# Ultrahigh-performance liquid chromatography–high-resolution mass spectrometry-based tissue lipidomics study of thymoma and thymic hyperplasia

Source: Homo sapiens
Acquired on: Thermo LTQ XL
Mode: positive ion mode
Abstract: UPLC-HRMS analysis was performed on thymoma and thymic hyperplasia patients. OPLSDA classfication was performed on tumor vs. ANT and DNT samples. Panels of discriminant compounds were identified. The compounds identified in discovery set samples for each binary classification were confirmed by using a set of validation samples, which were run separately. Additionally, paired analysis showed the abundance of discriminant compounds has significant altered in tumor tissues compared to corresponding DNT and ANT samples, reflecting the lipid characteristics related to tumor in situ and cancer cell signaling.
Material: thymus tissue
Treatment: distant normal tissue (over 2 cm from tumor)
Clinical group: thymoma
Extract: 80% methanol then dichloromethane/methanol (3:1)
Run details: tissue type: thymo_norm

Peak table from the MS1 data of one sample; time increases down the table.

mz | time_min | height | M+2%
218.060 | 3.41 | 3.4e3 | -
610.585 | 3.41 | 3.4e3 | -
547.517 | 3.43 | 5.1e3 | -
660.422 | 3.43 | 4.2e3 | -
273.493 | 3.43 | 3.6e3 | -
600.553 | 3.47 | 9.4e3 | -
151.096 | 3.53 | 7.4e3 | -
196.154 | 3.53 | 6.0e3 | -
798.561 | 3.53 | 4.7e3 | -
132.137 | 3.53 | 4.1e3 | -
758.218 | 3.53 | 3.1e3 | -
462.392 | 3.55 | 3.7e4 | -
417.334 | 3.55 | 6.8e3 | -
144.981 | 3.55 | 3.7e3 | -
125.070 | 3.57 | 4.5e3 | -
194.117 | 3.59 | 4.7e3 | -
508.433 | 3.61 | 6.2e3 | -
110.059 | 3.63 | 1.5e4 | -
612.160 | 3.63 | 7.0e3 | 35
536.486 | 3.65 | 5.1e3 | -
113.070 | 3.65 | 4.7e3 | -
498.486 | 3.67 | 2.2e4 | 5
115.122 | 3.68 | 7.4e4 | -
132.101 | 3.68 | 6.6e4 | -
111.091 | 3.68 | 6.4e4 | -
145.169 | 3.68 | 6.0e4 | -
123.055 | 3.68 | 3.6e4 | -
638.583 | 3.68 | 4.1e3 | -
141.113 | 3.70 | 1.3e4 | -
114.091 | 3.70 | 1.2e4 | -
552.194 | 3.70 | 5.2e3 | -
359.370 | 3.70 | 4.3e3 | -
117.138 | 3.72 | 3.2e4 | -
184.180 | 3.72 | 2.0e4 | -
141.138 | 3.72 | 1.3e4 | -
159.149 | 3.72 | 6.4e3 | -
664.600 | 3.72 | 5.6e3 | -
374.361 | 3.72 | 5.2e3 | -
116.106 | 3.74 | 2.0e4 | -
114.110 | 3.74 | 4.4e3 | -
145.169 | 3.76 | 6.5e4 | -
144.101 | 3.76 | 1.1e4 | -
103.122 | 3.76 | 9.5e3 | -
640.527 | 3.76 | 8.8e3 | -
185.164 | 3.76 | 8.0e3 | -
130.158 | 3.78 | 2.5e4 | -
156.149 | 3.78 | 4.9e3 | -
530.345 | 3.82 | 1.6e4 | -
139.122 | 3.84 | 3.2e4 | -
330.336 | 3.84 | 2.6e4 | -
111.091 | 3.86 | 6.7e4 | -
116.143 | 3.86 | 3.4e4 | -
143.154 | 3.86 | 1.8e4 | -
182.165 | 3.86 | 8.1e3 | -
146.173 | 3.86 | 3.5e3 | -
132.101 | 3.88 | 6.9e4 | -
136.061 | 3.88 | 6.3e3 | -
131.117 | 3.88 | 3.6e3 | -
115.122 | 3.90 | 7.2e4 | -
460.267 | 3.90 | 8.1e3 | -
158.117 | 3.92 | 5.0e3 | -
531.348 | 3.92 | 4.7e3 | -
144.138 | 3.92 | 3.8e3 | -
240.180 | 3.94 | 7.5e3 | -
150.112 | 3.94 | 5.4e3 | -
429.404 | 3.98 | 7.0e4 | -
111.091 | 3.98 | 6.2e4 | -
324.216 | 3.98 | 3.3e4 | -
358.367 | 3.98 | 2.4e4 | -
196.839 | 3.98 | 4.7e3 | -
670.466 | 4.00 | 5.9e4 | 6
726.526 | 4.00 | 5.9e3 | -
798.560 | 4.00 | 3.3e3 | -
115.122 | 4.02 | 6.4e4 | -
678.564 | 4.02 | 4.6e3 | -
157.133 | 4.04 | 1.2e4 | -
198.727 | 4.04 | 3.1e3 | -
121.122 | 4.06 | 5.5e4 | -
109.075 | 4.06 | 6.6e3 | -
600.552 | 4.06 | 6.0e3 | -
492.459 | 4.06 | 4.6e3 | -
774.560 | 4.06 | 4.0e3 | -
191.085 | 4.06 | 3.4e3 | -
132.101 | 4.08 | 6.4e4 | -
624.601 | 4.08 | 1.1e4 | -
547.517 | 4.10 | 1.0e4 | -
128.070 | 4.10 | 3.0e3 | -
556.510 | 4.12 | 4.8e3 | -
556.550 | 4.12 | 4.7e3 | -
429.386 | 4.12 | 4.5e3 | -
556.503 | 4.12 | 3.7e3 | -
518.912 | 4.12 | 3.7e3 | -
111.091 | 4.14 | 6.4e4 | -
196.834 | 4.14 | 5.4e3 | -
915.738 | 4.16 | 5.4e3 | -
228.196 | 4.16 | 3.2e3 | -
447.382 | 4.17 | 7.1e4 | -
392.286 | 4.17 | 1.5e4 | -
893.755 | 4.17 | 9.2e3 | 22
469.363 | 4.17 | 8.0e3 | -
464.407 | 4.17 | 7.0e3 | -
118.086 | 4.25 | 7.3e4 | -
504.439 | 4.25 | 2.6e4 | 4
818.587 | 4.25 | 1.5e4 | -
196.836 | 4.27 | 6.2e3 | -
145.169 | 4.29 | 6.2e4 | -
115.122 | 4.29 | 6.2e4 | -
167.154 | 4.29 | 4.2e3 | -
582.542 | 4.29 | 4.0e3 | -
802.592 | 4.31 | 1.5e4 | -
492.402 | 4.31 | 3.0e3 | -
572.558 | 4.32 | 3.0e3 | -
438.501 | 4.34 | 3.0e3 | -
512.399 | 4.38 | 6.3e3 | -
512.604 | 4.38 | 5.7e3 | -
198.737 | 4.38 | 4.2e3 | -
512.322 | 4.38 | 3.2e3 | -
512.459 | 4.40 | 2.3e4 | -
512.550 | 4.40 | 1.8e4 | -
512.444 | 4.40 | 1.4e4 | -
801.578 | 4.40 | 5.6e3 | -
529.535 | 4.40 | 5.1e3 | -
411.429 | 4.40 | 5.0e3 | -
513.626 | 4.40 | 3.6e3 | -
196.838 | 4.41 | 1.2e4 | -
128.252 | 4.41 | 4.5e3 | -
198.728 | 4.41 | 3.8e3 | -
180.080 | 4.41 | 3.4e3 | -
241.441 | 4.41 | 3.1e3 | -
556.507 | 4.41 | 3.1e3 | -
513.518 | 4.43 | 2.9e4 | -
705.719 | 4.43 | 2.1e4 | -
366.372 | 4.43 | 1.8e4 | -
128.127 | 4.43 | 1.4e4 | -
273.493 | 4.43 | 6.3e3 | -
198.730 | 4.43 | 5.9e3 | -
794.919 | 4.43 | 5.1e3 | -
513.852 | 4.43 | 4.4e3 | -
383.398 | 4.43 | 3.8e3 | -
612.533 | 4.43 | 3.7e3 | -
590.302 | 4.43 | 3.4e3 | -
965.754 | 4.43 | 3.2e3 | -
340.356 | 4.45 | 6.8e4 | -
528.532 | 4.45 | 1.2e4 | -
357.383 | 4.45 | 9.0e3 | -
513.570 | 4.45 | 6.3e3 | -
198.734 | 4.45 | 6.0e3 | -
128.378 | 4.45 | 5.7e3 | -
512.243 | 4.45 | 3.9e3 | -
512.264 | 4.45 | 3.8e3 | -
679.705 | 4.46 | 4.7e4 | 9
512.544 | 4.46 | 2.1e4 | -
800.576 | 4.46 | 1.0e4 | -
512.593 | 4.46 | 8.4e3 | -
283.741 | 4.46 | 8.2e3 | -
512.399 | 4.46 | 5.6e3 | -
512.403 | 4.46 | 5.4e3 | -
513.562 | 4.46 | 5.2e3 | -
534.484 | 4.46 | 3.9e3 | -
554.548 | 4.46 | 3.8e3 | -
513.605 | 4.46 | 3.4e3 | -
513.635 | 4.46 | 3.2e3 | -
487.040 | 4.46 | 3.1e3 | -
196.839 | 4.48 | 9.7e3 | -
385.414 | 4.48 | 8.6e3 | -
512.294 | 4.48 | 4.2e3 | -
591.474 | 4.50 | 3.7e3 | -
580.453 | 4.51 | 4.0e3 | -
111.091 | 4.53 | 6.4e4 | -
826.592 | 4.53 | 6.3e3 | -
654.542 | 4.53 | 6.1e3 | -
304.299 | 4.56 | 4.7e3 | -
465.140 | 4.58 | 3.4e3 | -
402.392 | 4.58 | 3.1e3 | -
802.593 | 4.60 | 1.2e4 | -
196.841 | 4.60 | 5.7e3 | -
804.549 | 4.60 | 3.4e3 | -
132.101 | 4.62 | 6.8e4 | -
115.122 | 4.62 | 6.5e4 | -
430.407 | 4.62 | 1.0e4 | -
678.564 | 4.62 | 6.0e3 | -
429.404 | 4.68 | 7.4e4 | -
145.169 | 4.68 | 6.7e4 | -
698.496 | 4.68 | 1.7e4 | 8
670.465 | 4.68 | 5.9e3 | -
158.117 | 4.68 | 3.9e3 | -
533.502 | 4.68 | 3.6e3 | -
496.506 | 4.74 | 1.4e4 | -
800.576 | 4.75 | 8.4e3 | -
385.345 | 4.77 | 8.9e3 | -
528.496 | 4.77 | 8.7e3 | -
726.526 | 4.79 | 6.5e3 | -
521.378 | 4.79 | 5.3e3 | -
111.091 | 4.81 | 6.0e4 | -
572.486 | 4.81 | 2.1e4 | -
780.549 | 4.81 | 5.1e3 | -
801.580 | 4.81 | 4.6e3 | -
146.173 | 4.81 | 4.4e3 | -
854.567 | 4.81 | 3.2e3 | -
526.444 | 4.85 | 3.6e3 | -
